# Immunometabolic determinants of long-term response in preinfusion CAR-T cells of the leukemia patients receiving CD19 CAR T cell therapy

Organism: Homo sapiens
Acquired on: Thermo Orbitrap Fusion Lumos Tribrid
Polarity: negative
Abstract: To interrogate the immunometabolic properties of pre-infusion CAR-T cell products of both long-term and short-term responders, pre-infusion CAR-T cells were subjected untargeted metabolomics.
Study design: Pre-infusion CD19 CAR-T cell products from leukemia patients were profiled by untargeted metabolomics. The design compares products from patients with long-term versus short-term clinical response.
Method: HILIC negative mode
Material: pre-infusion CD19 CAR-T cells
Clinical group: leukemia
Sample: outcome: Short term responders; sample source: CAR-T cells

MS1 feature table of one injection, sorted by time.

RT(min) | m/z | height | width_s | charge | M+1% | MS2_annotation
0.03 | 248.973 | 2.6e7 | 3 | 1 | 2 |
0.03 | 337.906 | 1.2e6 | 2 | - | - |
0.03 | 214.833 | 6.4e5 | 3 | - | - |
0.03 | 339.904 | 4.9e5 | 2 | - | - |
0.03 | 205.867 | 4.6e5 | 3 | - | - |
0.04 | 158.939 | 1.1e7 | 47 | 1 | 1 |
0.04 | 114.936 | 2.9e6 | 4 | 1 | 2 |
0.04 | 123.902 | 2.0e6 | 4 | - | - |
0.04 | 159.939 | 1.7e6 | 40 | - | - |
0.04 | 161.914 | 1.3e6 | 4 | - | - |
0.04 | 125.900 | 1.1e6 | 4 | - | - |
0.04 | 134.895 | 9.0e5 | 7 | - | - |
0.04 | 94.981 | 4.3e5 | 19 | - | - |
0.04 | 115.004 | 3.6e5 | 9 | - | - |
0.05 | 114.934 | 8.1e5 | 14 | 1 | 8 |
0.05 | 134.047 | 7.4e5 | 6 | - | - | Adenine, C5H5N5 [M-H]-
0.05 | 141.017 | 6.7e5 | 54 | - | - |
0.05 | 112.999 | 6.4e5 | 6 | - | - |
0.05 | 146.966 | 3.9e5 | 46 | - | - |
0.06 | 202.058 | 3.4e5 | 4 | - | - |
0.08 | 115.040 | 6.2e5 | 2 | - | - |
0.10 | 119.017 | 8.4e5 | 6 | - | - |
0.10 | 256.961 | 5.7e5 | 40 | - | - |
0.10 | 114.020 | 4.0e5 | 31 | - | - |
0.11 | 155.002 | 1.1e6 | 6 | - | - |
0.11 | 101.024 | 7.5e5 | 34 | - | - | C4H5O3-
0.11 | 100.004 | 6.7e5 | 19 | - | - |
0.11 | 115.040 | 6.6e5 | 2 | - | - |
0.11 | 87.009 | 6.3e5 | 8 | - | - |
0.11 | 119.035 | 3.8e5 | 6 | - | - |
0.12 | 75.009 | 6.1e5 | 6 | - | - |
0.13 | 196.995 | 4.3e5 | 46 | - | - |
0.13 | 121.030 | 5.7e5 | 7 | - | - |
0.15 | 134.047 | 7.9e5 | 3 | - | - | C5H5N5 [M-H]-
0.15 | 89.024 | 4.2e5 | 4 | - | - |
0.17 | 85.004 | 3.9e6 | 18 | 1 | 2 | C2HN2O2-
0.17 | 115.040 | 7.2e5 | 6 | - | - |
0.17 | 75.009 | 6.8e5 | 11 | - | - |
0.17 | 72.993 | 4.9e5 | 20 | - | - |
0.17 | 129.056 | 4.4e5 | 47 | - | - | C6H9O3-
